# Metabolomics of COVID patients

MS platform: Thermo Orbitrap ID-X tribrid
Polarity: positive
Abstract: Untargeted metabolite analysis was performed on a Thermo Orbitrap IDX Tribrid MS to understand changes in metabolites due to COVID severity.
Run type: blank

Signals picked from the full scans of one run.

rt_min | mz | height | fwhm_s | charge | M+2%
1.98 | 121.065 | 8.5e5 | 3 | - | -
2.00 | 107.049 | 1.0e6 | 4 | - | -
2.00 | 102.092 | 3.2e5 | 275 | - | -
2.02 | 117.935 | 2.7e6 | 2 | - | -
2.02 | 122.939 | 5.8e5 | 2 | - | -
2.03 | 130.965 | 1.9e6 | 2 | - | -
2.04 | 146.938 | 1.1e6 | 29 | - | -
2.04 | 122.939 | 5.9e5 | 2 | - | -
2.04 | 88.953 | 4.1e5 | 58 | - | -
2.04 | 179.107 | 3.1e5 | 46 | - | -
2.04 | 116.966 | 5.4e5 | 5 | - | -
2.04 | 123.044 | 3.5e5 | 78 | - | -
2.04 | 166.949 | 2.2e5 | 24 | - | -
2.05 | 90.948 | 1.8e6 | 2 | 1 | -
2.05 | 89.940 | 1.2e6 | 4 | - | -
2.05 | 107.049 | 1.1e6 | 8 | - | -
2.06 | 74.953 | 5.9e5 | 7 | - | -
2.06 | 76.953 | 5.3e5 | 2 | - | -
2.06 | 130.965 | 1.8e6 | 7 | 1 | -
2.06 | 121.065 | 8.9e5 | 4 | - | -
2.06 | 79.021 | 7.8e5 | 13 | - | -
2.08 | 76.953 | 5.6e5 | 4 | - | -
2.08 | 78.949 | 2.4e5 | 3 | - | -
2.12 | 102.971 | 1.9e6 | 2 | - | -
2.12 | 72.937 | 1.1e6 | 4 | 1 | -
2.12 | 88.076 | 7.8e5 | 18 | - | -
2.12 | 91.054 | 5.1e5 | 9 | - | -
2.14 | 72.937 | 1.0e6 | 9 | - | -
2.14 | 107.049 | 1.0e6 | 2 | - | -
2.14 | 102.970 | 2.2e6 | 20 | - | -
2.14 | 191.954 | 1.0e6 | 2 | - | -
2.16 | 107.951 | 2.0e6 | 2 | - | -
2.16 | 120.943 | 1.6e6 | 9 | - | -
2.17 | 121.065 | 8.7e5 | 6 | - | -
2.18 | 119.086 | 3.2e6 | 7 | - | -
2.18 | 79.021 | 6.7e5 | 3 | - | -
2.19 | 107.049 | 1.0e6 | 4 | - | -
2.19 | 90.948 | 1.7e6 | 5 | - | -
2.19 | 74.953 | 5.3e5 | 4 | - | -
2.19 | 255.988 | 2.5e5 | 4 | - | -
2.20 | 191.954 | 2.6e6 | 5 | 1 | 4
2.20 | 219.949 | 2.4e6 | 5 | 1 | 3
2.20 | 265.973 | 5.0e5 | 4 | - | -
2.20 | 237.978 | 3.6e5 | 4 | - | -
2.20 | 192.945 | 2.2e5 | 5 | - | -
2.21 | 122.939 | 6.6e5 | 12 | - | -
2.21 | 237.959 | 4.2e5 | 5 | - | -
2.21 | 75.026 | 3.8e5 | 6 | - | -
2.21 | 120.943 | 1.5e6 | 3 | - | -
2.21 | 176.930 | 3.4e5 | 5 | - | -
2.25 | 119.086 | 3.2e6 | 6 | - | -
2.25 | 76.953 | 5.6e5 | 2 | - | -
2.25 | 91.054 | 5.0e5 | 18 | - | -
2.26 | 146.938 | 9.5e5 | 3 | - | -
2.26 | 79.021 | 7.2e5 | 10 | - | -
2.26 | 75.946 | 2.3e5 | 28 | - | -
2.27 | 120.943 | 1.5e6 | 2 | - | -
2.27 | 74.953 | 5.4e5 | 5 | - | -
2.30 | 120.943 | 1.6e6 | 4 | - | -
2.30 | 89.940 | 1.3e6 | 7 | - | -
2.30 | 122.939 | 6.4e5 | 12 | - | -
2.31 | 76.953 | 5.9e5 | 5 | - | -
2.32 | 145.930 | 3.3e6 | 9 | - | -
2.32 | 119.086 | 3.1e6 | 4 | - | -
2.32 | 107.049 | 1.0e6 | 11 | - | -
2.32 | 199.181 | 1.7e6 | 87 | - | -
2.36 | 121.065 | 8.7e5 | 2 | - | -
2.40 | 146.938 | 9.3e5 | 4 | 1 | -
2.40 | 90.948 | 2.0e6 | 17 | - | -
2.40 | 72.937 | 1.2e6 | 4 | - | -
2.40 | 121.065 | 8.2e5 | 4 | - | -
2.40 | 79.021 | 6.7e5 | 7 | 1 | -
2.40 | 74.953 | 5.5e5 | 3 | - | -
2.42 | 145.930 | 3.3e6 | 7 | - | -
2.42 | 117.935 | 3.0e6 | 9 | - | -
2.42 | 76.953 | 6.1e5 | 9 | - | -
2.43 | 72.937 | 1.0e6 | 2 | - | -
2.43 | 146.938 | 9.6e5 | 4 | - | -
2.43 | 116.966 | 6.2e5 | 5 | - | -
2.44 | 117.935 | 2.8e6 | 3 | - | -
2.44 | 107.049 | 1.0e6 | 5 | - | -
2.44 | 107.951 | 2.4e6 | 2 | - | -
2.44 | 90.948 | 1.9e6 | 3 | - | -
2.44 | 74.953 | 5.2e5 | 2 | - | -
2.45 | 72.937 | 1.1e6 | 4 | - | -
2.45 | 135.081 | 6.6e5 | 22 | - | -
2.46 | 119.086 | 3.2e6 | 7 | - | -
2.46 | 107.951 | 2.4e6 | 4 | - | -
2.47 | 117.935 | 3.0e6 | 4 | - | -
2.47 | 213.923 | 1.6e6 | 51 | - | -
2.47 | 89.940 | 1.4e6 | 9 | - | -
2.47 | 74.953 | 5.2e5 | 3 | - | -
2.47 | 153.956 | 3.9e5 | 45 | - | -
2.48 | 120.943 | 1.6e6 | 8 | - | -
2.48 | 121.065 | 8.3e5 | 6 | - | -
2.48 | 166.949 | 2.3e5 | 4 | - | -
2.49 | 102.971 | 1.9e6 | 2 | - | -
2.51 | 120.943 | 1.5e6 | 3 | - | -
2.51 | 122.939 | 6.3e5 | 6 | - | -
2.52 | 91.054 | 5.3e5 | 5 | - | -
2.53 | 119.086 | 2.9e6 | 2 | - | -
2.54 | 146.938 | 9.4e5 | 5 | - | -
2.55 | 90.948 | 1.9e6 | 5 | - | -
2.55 | 74.953 | 5.5e5 | 4 | - | -
2.55 | 116.966 | 4.9e5 | 2 | - | -
2.55 | 158.097 | 1.1e6 | 11 | - | -
2.55 | 117.946 | 3.6e5 | 17 | - | -
2.58 | 146.938 | 1.1e6 | 4 | - | -
2.58 | 107.049 | 9.7e5 | 3 | - | -
2.59 | 79.021 | 6.6e5 | 7 | - | -
2.59 | 116.966 | 5.1e5 | 6 | - | -
2.59 | 117.935 | 3.0e6 | 2 | - | -
2.59 | 90.948 | 1.8e6 | 1 | - | -
2.59 | 121.065 | 8.1e5 | 9 | - | -
2.59 | 91.054 | 4.8e5 | 14 | - | -
2.60 | 107.951 | 2.6e6 | 5 | - | -
2.60 | 102.970 | 2.1e6 | 12 | - | -
2.63 | 148.976 | 6.2e5 | 71 | - | -
2.63 | 119.086 | 3.0e6 | 3 | - | -
2.63 | 74.953 | 5.5e5 | 7 | - | -
2.64 | 90.948 | 2.0e6 | 16 | - | -
2.64 | 72.937 | 1.1e6 | 9 | - | -
2.64 | 79.021 | 6.7e5 | 7 | - | -
2.64 | 135.081 | 6.2e5 | 11 | - | -
2.66 | 90.948 | 1.7e6 | 3 | - | -
2.66 | 75.946 | 2.2e5 | 3 | - | -
2.67 | 78.949 | 2.6e5 | 18 | - | -
2.68 | 107.049 | 1.0e6 | 5 | - | -
2.68 | 146.938 | 9.8e5 | 3 | 1 | -
2.68 | 122.939 | 6.6e5 | 3 | - | -
2.68 | 76.953 | 6.2e5 | 13 | - | -
2.68 | 166.949 | 2.3e5 | 4 | - | -
2.69 | 102.971 | 1.8e6 | 2 | 1 | -
2.70 | 120.943 | 1.6e6 | 8 | - | -
2.72 | 107.951 | 2.5e6 | 9 | 1 | -
2.72 | 107.049 | 9.4e5 | 2 | - | -
2.72 | 117.935 | 3.1e6 | 4 | 1 | -
2.72 | 74.953 | 5.0e5 | 2 | - | -
2.73 | 119.086 | 3.0e6 | 6 | - | -
2.74 | 120.943 | 1.6e6 | 2 | - | -
2.75 | 195.912 | 4.9e5 | 84 | - | -
2.77 | 102.970 | 2.0e6 | 6 | - | -
2.77 | 120.943 | 1.6e6 | 2 | - | -
2.77 | 76.953 | 6.4e5 | 3 | - | -
2.77 | 74.953 | 5.6e5 | 3 | - | -
2.78 | 72.937 | 1.1e6 | 6 | - | -
2.78 | 146.938 | 1.0e6 | 3 | - | -
2.78 | 122.939 | 6.8e5 | 3 | - | -
2.78 | 88.953 | 3.9e5 | 77 | - | -
2.78 | 159.946 | 3.2e5 | 66 | - | -
2.78 | 107.049 | 1.0e6 | 4 | - | -
2.80 | 120.943 | 1.7e6 | 10 | - | -
2.80 | 74.953 | 4.9e5 | 2 | - | -
2.80 | 133.950 | 4.4e5 | 12 | - | -
2.80 | 78.949 | 2.5e5 | 5 | - | -
2.81 | 145.930 | 3.4e6 | 17 | - | -
2.81 | 148.938 | 3.5e5 | 46 | - | -
2.82 | 146.938 | 8.1e5 | 2 | - | -
2.82 | 179.107 | 2.6e5 | 20 | - | -
2.83 | 117.935 | 2.9e6 | 7 | - | -
2.83 | 107.951 | 2.5e6 | 11 | - | -
2.83 | 107.049 | 9.6e5 | 5 | - | -
2.83 | 118.943 | 3.5e6 | 5 | - | -
2.83 | 149.961 | 8.4e5 | 3 | - | -
2.83 | 135.081 | 6.4e5 | 11 | - | -
2.84 | 146.938 | 8.2e5 | 7 | - | -
2.85 | 76.954 | 6.0e5 | 4 | - | -
2.85 | 122.939 | 6.6e5 | 7 | - | -
2.86 | 119.086 | 3.0e6 | 8 | - | -
2.86 | 166.949 | 2.2e5 | 7 | - | -
2.87 | 102.970 | 2.0e6 | 4 | - | -
2.87 | 177.956 | 9.4e5 | 4 | - | -
2.88 | 117.935 | 2.5e6 | 2 | - | -
2.88 | 75.946 | 2.8e5 | 15 | - | -
2.89 | 90.948 | 1.4e6 | 4 | - | -
2.90 | 177.956 | 1.5e6 | 2 | - | -
2.91 | 78.949 | 2.8e5 | 15 | - | -
2.91 | 148.976 | 5.8e5 | 22 | - | -
2.91 | 117.946 | 3.7e5 | 36 | - | -
2.91 | 121.941 | 2.4e5 | 27 | - | -
2.92 | 76.953 | 6.9e5 | 9 | - | -
2.93 | 118.943 | 2.5e6 | 6 | - | -
2.93 | 107.049 | 9.1e5 | 4 | - | -
2.94 | 138.954 | 3.4e5 | 9 | - | -
2.95 | 119.086 | 2.8e6 | 7 | - | -
2.96 | 102.971 | 2.0e6 | 2 | - | -
2.97 | 130.965 | 1.9e6 | 21 | - | -
2.98 | 163.977 | 1.9e6 | 2 | - | -
2.98 | 120.943 | 1.3e6 | 4 | - | -
2.98 | 102.971 | 2.0e6 | 3 | - | -
2.99 | 121.065 | 7.0e5 | 4 | - | -
2.99 | 162.969 | 2.4e5 | 16 | - | -
3.00 | 117.935 | 1.3e6 | 5 | - | -
3.01 | 177.956 | 3.3e6 | 16 | 1 | -
3.01 | 75.946 | 2.3e5 | 17 | - | -
3.03 | 102.970 | 1.8e6 | 1 | - | -
3.03 | 103.956 | 6.7e5 | 8 | - | -
3.04 | 104.948 | 3.0e5 | 5 | - | -
3.04 | 154.982 | 2.5e5 | 18 | - | -
3.05 | 121.065 | 7.4e5 | 30 | - | -
3.05 | 136.954 | 5.7e5 | 5 | - | -
3.05 | 147.966 | 4.6e5 | 31 | - | -
3.05 | 73.945 | 4.1e5 | 12 | - | -
3.07 | 102.970 | 1.8e6 | 18 | - | -
3.08 | 79.021 | 6.5e5 | 11 | - | -
3.09 | 103.956 | 6.7e5 | 2 | - | -
3.10 | 101.940 | 4.3e5 | 122 | - | -
3.10 | 104.964 | 9.1e5 | 5 | - | -
3.11 | 79.021 | 6.3e5 | 1 | - | -
3.11 | 106.964 | 4.4e5 | 6 | - | -
3.12 | 104.948 | 5.2e5 | 4 | - | -
3.12 | 209.928 | 4.1e5 | 105 | - | -
3.13 | 227.939 | 1.2e6 | 90 | - | -
3.13 | 91.956 | 3.4e5 | 31 | - | -
3.13 | 116.986 | 1.9e6 | 5 | - | -
3.13 | 79.022 | 6.3e5 | 3 | - | -
3.14 | 179.107 | 2.4e5 | 2 | - | -
3.15 | 129.955 | 2.5e5 | 152 | - | -
3.16 | 131.086 | 1.3e6 | 56 | - | -
3.16 | 132.958 | 1.2e6 | 4 | - | -
3.17 | 118.943 | 7.5e5 | 113 | - | -
3.17 | 104.948 | 6.1e5 | 3 | - | -
3.17 | 118.979 | 4.7e5 | 4 | - | -
3.17 | 91.054 | 3.5e5 | 16 | - | -
3.18 | 79.021 | 6.2e5 | 2 | - | -
3.19 | 177.956 | 1.9e6 | 3 | - | -
3.19 | 152.969 | 7.3e5 | 11 | - | -
3.19 | 108.959 | 2.2e5 | 4 | - | -
3.19 | 89.961 | 2.8e5 | 5 | - | -
3.20 | 179.107 | 2.4e5 | 3 | - | -
3.21 | 90.948 | 1.3e6 | 4 | 1 | -
3.21 | 72.937 | 7.1e5 | 12 | - | -
3.21 | 117.971 | 5.0e5 | 9 | - | -
3.23 | 132.958 | 1.3e6 | 7 | - | -
3.23 | 127.073 | 6.0e5 | 4 | 1 | -
3.23 | 155.987 | 3.6e5 | 4 | - | -
3.23 | 189.044 | 2.0e6 | 4 | 1 | -
3.23 | 90.948 | 1.2e6 | 2 | - | -
3.23 | 185.998 | 3.4e5 | 3 | - | -
3.23 | 102.128 | 3.1e5 | 14 | - | -
3.23 | 207.016 | 2.7e5 | 4 | - | -
3.24 | 134.959 | 3.5e6 | 11 | - | -
3.24 | 104.948 | 7.4e5 | 5 | - | -
3.24 | 79.021 | 6.1e5 | 4 | - | -
3.25 | 76.953 | 4.3e5 | 12 | - | -
3.25 | 108.959 | 2.7e5 | 2 | - | -
3.25 | 84.961 | 3.0e5 | 4 | - | -
3.27 | 117.971 | 5.9e5 | 6 | - | -
3.27 | 120.943 | 3.0e5 | 5 | - | -
3.30 | 89.961 | 3.9e5 | 7 | - | -
3.30 | 104.948 | 7.6e5 | 3 | - | -
3.30 | 223.980 | 3.0e5 | 37 | - | -
3.33 | 72.937 | 6.9e5 | 6 | - | -
3.33 | 117.971 | 6.5e5 | 2 | - | -
3.34 | 108.959 | 3.9e5 | 7 | - | -
3.35 | 131.086 | 1.3e6 | 45 | - | -
3.35 | 104.948 | 8.8e5 | 3 | - | -
3.37 | 89.961 | 4.3e5 | 4 | - | -
3.37 | 76.953 | 3.7e5 | 4 | - | -
3.39 | 88.969 | 4.5e5 | 13 | - | -
3.40 | 173.079 | 6.1e5 | 3 | 1 | -
3.40 | 79.021 | 6.8e5 | 12 | - | -
3.42 | 74.097 | 9.3e5 | 27 | - | -
3.42 | 88.969 | 4.8e5 | 3 | - | -
3.43 | 72.937 | 6.3e5 | 7 | - | -
3.43 | 120.943 | 2.6e5 | 6 | - | -
3.44 | 104.948 | 8.8e5 | 5 | - | -
3.45 | 104.964 | 2.6e6 | 4 | - | -
3.45 | 89.961 | 4.4e5 | 4 | - | -
3.45 | 102.948 | 4.1e5 | 21 | - | -
3.45 | 106.964 | 1.1e6 | 20 | - | -
3.45 | 116.948 | 3.8e5 | 13 | - | -
3.46 | 179.107 | 2.5e5 | 4 | - | -
3.46 | 74.060 | 2.5e5 | 29 | - | -
3.47 | 158.097 | 1.1e6 | 45 | - | -
3.48 | 104.948 | 8.4e5 | 3 | - | -
3.48 | 91.054 | 3.5e5 | 83 | - | -
3.49 | 108.959 | 3.9e5 | 6 | - | -
3.49 | 158.097 | 1.0e6 | 2 | - | -
3.49 | 117.971 | 7.1e5 | 9 | - | -
3.49 | 159.013 | 3.1e5 | 196 | - | -
3.51 | 104.964 | 2.7e6 | 3 | - | -
3.51 | 89.961 | 4.8e5 | 6 | - | -
3.51 | 106.964 | 1.1e6 | 7 | - | -
3.51 | 179.107 | 2.5e5 | 3 | - | -
3.54 | 161.982 | 9.7e5 | 26 | - | -
3.56 | 103.956 | 6.4e5 | 13 | - | -
3.56 | 72.937 | 6.1e5 | 6 | - | -
3.56 | 89.961 | 5.1e5 | 3 | - | -
3.57 | 104.948 | 9.3e5 | 5 | - | -
3.57 | 74.097 | 8.6e5 | 5 | - | -
3.57 | 88.076 | 7.7e5 | 22 | - | -
3.57 | 179.107 | 2.2e5 | 4 | - | -
3.57 | 90.948 | 1.0e6 | 11 | - | -
3.57 | 120.943 | 2.3e5 | 7 | - | -
3.58 | 173.962 | 3.0e5 | 61 | - | -
3.59 | 116.948 | 4.6e5 | 6 | - | -
3.59 | 102.948 | 4.0e5 | 10 | - | -
3.60 | 108.959 | 4.1e5 | 5 | - | -
3.63 | 158.097 | 1.0e6 | 204 | - | -
3.64 | 79.021 | 6.4e5 | 6 | - | -
3.66 | 76.953 | 4.3e5 | 16 | - | -
3.67 | 108.959 | 4.4e5 | 6 | - | -
3.68 | 106.964 | 1.2e6 | 6 | - | -
3.68 | 104.948 | 9.4e5 | 6 | - | -
3.68 | 103.956 | 6.5e5 | 25 | - | -
3.68 | 89.961 | 5.9e5 | 9 | - | -
3.68 | 72.937 | 5.5e5 | 8 | - | -
3.68 | 116.948 | 5.3e5 | 4 | - | -
3.71 | 90.948 | 9.5e5 | 18 | - | -
3.72 | 132.958 | 1.7e6 | 26 | 1 | 2
3.72 | 104.948 | 9.7e5 | 6 | - | -
3.72 | 79.022 | 5.9e5 | 3 | - | -
3.74 | 117.971 | 7.5e5 | 6 | - | -
3.74 | 152.969 | 1.0e6 | 42 | - | -
3.74 | 134.997 | 3.2e5 | 35 | - | -
3.75 | 74.097 | 9.6e5 | 10 | - | -
3.76 | 106.964 | 1.2e6 | 5 | - | -
3.76 | 108.959 | 4.8e5 | 4 | - | -
3.78 | 148.976 | 2.9e5 | 9 | - | -
3.78 | 74.097 | 8.7e5 | 28 | - | -
3.79 | 106.964 | 1.2e6 | 2 | - | -
3.79 | 117.971 | 7.5e5 | 6 | - | -
3.79 | 163.979 | 2.6e5 | 4 | - | -
3.80 | 104.948 | 1.0e6 | 6 | - | -
3.80 | 89.961 | 5.9e5 | 4 | - | -
3.80 | 79.021 | 5.9e5 | 3 | - | -
3.80 | 179.107 | 2.5e5 | 2 | - | -
3.80 | 104.964 | 2.8e6 | 12 | - | -
3.80 | 70.981 | 2.9e5 | 28 | - | -
3.81 | 130.965 | 1.3e6 | 14 | 1 | -
3.81 | 72.937 | 5.5e5 | 7 | - | -
3.81 | 102.948 | 4.4e5 | 18 | - | -
3.82 | 136.954 | 1.9e6 | 45 | - | -
3.82 | 106.964 | 1.2e6 | 4 | - | -
3.82 | 88.076 | 6.8e5 | 21 | - | -
3.83 | 79.021 | 6.3e5 | 10 | - | -
3.83 | 76.953 | 3.7e5 | 10 | - | -
3.84 | 89.961 | 5.7e5 | 4 | - | -
3.86 | 163.980 | 2.8e5 | 2 | - | -
3.87 | 199.181 | 1.7e6 | 305 | - | -
3.87 | 106.964 | 1.2e6 | 2 | - | -
3.87 | 107.049 | 3.8e5 | 3 | - | -
3.87 | 410.102 | 2.3e5 | 274 | - | -
3.87 | 179.107 | 2.2e5 | 11 | - | -
3.89 | 89.961 | 6.0e5 | 3 | - | -
3.89 | 134.997 | 3.4e5 | 14 | - | -
3.90 | 104.948 | 1.0e6 | 4 | - | -
3.91 | 117.971 | 7.8e5 | 4 | - | -
3.91 | 108.959 | 5.0e5 | 8 | - | -
3.92 | 106.964 | 1.2e6 | 4 | - | -
3.92 | 107.049 | 4.5e5 | 9 | - | -
3.93 | 118.979 | 2.7e6 | 4 | - | -
3.94 | 108.959 | 4.5e5 | 4 | - | -
3.95 | 117.971 | 8.2e5 | 2 | - | -
3.95 | 131.962 | 1.1e6 | 48 | - | -
3.97 | 117.971 | 7.3e5 | 3 | - | -
3.98 | 123.003 | 5.2e5 | 48 | - | -
3.98 | 72.937 | 5.1e5 | 12 | - | -
3.99 | 79.021 | 5.8e5 | 2 | - | -
4.01 | 104.964 | 2.8e6 | 3 | - | -
4.01 | 104.948 | 1.0e6 | 8 | - | -
4.01 | 152.969 | 1.1e6 | 9 | - | -
4.01 | 79.021 | 5.5e5 | 1 | - | -
4.02 | 134.997 | 3.4e5 | 2 | - | -
4.02 | 163.980 | 2.8e5 | 5 | - | -
4.03 | 106.964 | 1.4e6 | 10 | - | -
4.05 | 131.962 | 1.1e6 | 11 | - | -
4.05 | 117.971 | 7.8e5 | 3 | - | -
4.06 | 102.948 | 4.5e5 | 219 | - | -
4.07 | 101.009 | 4.5e5 | 56 | - | -
4.07 | 107.972 | 3.2e5 | 88 | - | -
4.08 | 217.105 | 1.7e6 | 4 | 1 | -
4.08 | 117.971 | 7.9e5 | 5 | - | -
4.08 | 195.123 | 3.7e5 | 4 | - | -
4.09 | 116.948 | 7.3e5 | 6 | - | -
4.09 | 108.959 | 5.7e5 | 8 | - | -
4.10 | 131.086 | 1.1e6 | 6 | - | -
4.10 | 103.956 | 6.1e5 | 18 | - | -
4.10 | 79.021 | 5.9e5 | 11 | - | -
4.10 | 148.976 | 2.7e5 | 23 | - | -
4.14 | 106.944 | 4.3e5 | 66 | - | -
4.16 | 130.965 | 1.3e6 | 49 | - | -
4.16 | 134.997 | 3.7e5 | 13 | - | -
4.18 | 104.948 | 1.1e6 | 7 | - | -
4.18 | 163.979 | 2.8e5 | 5 | - | -
4.18 | 163.980 | 2.5e5 | 11 | - | -
4.20 | 88.076 | 6.4e5 | 9 | - | -
4.21 | 117.971 | 7.5e5 | 3 | 1 | -
4.21 | 108.959 | 5.9e5 | 16 | - | -
4.22 | 161.982 | 1.1e6 | 54 | - | -
4.22 | 152.969 | 1.0e6 | 11 | - | -
4.22 | 79.021 | 5.8e5 | 4 | - | -
4.22 | 131.962 | 1.2e6 | 10 | - | -
4.22 | 104.948 | 1.1e6 | 5 | - | -
4.22 | 116.948 | 7.7e5 | 5 | - | -
4.22 | 148.976 | 2.6e5 | 5 | - | -
4.23 | 120.980 | 6.1e5 | 8 | - | -
4.24 | 102.971 | 9.3e5 | 18 | - | -
4.24 | 363.112 | 2.6e5 | 286 | - | -
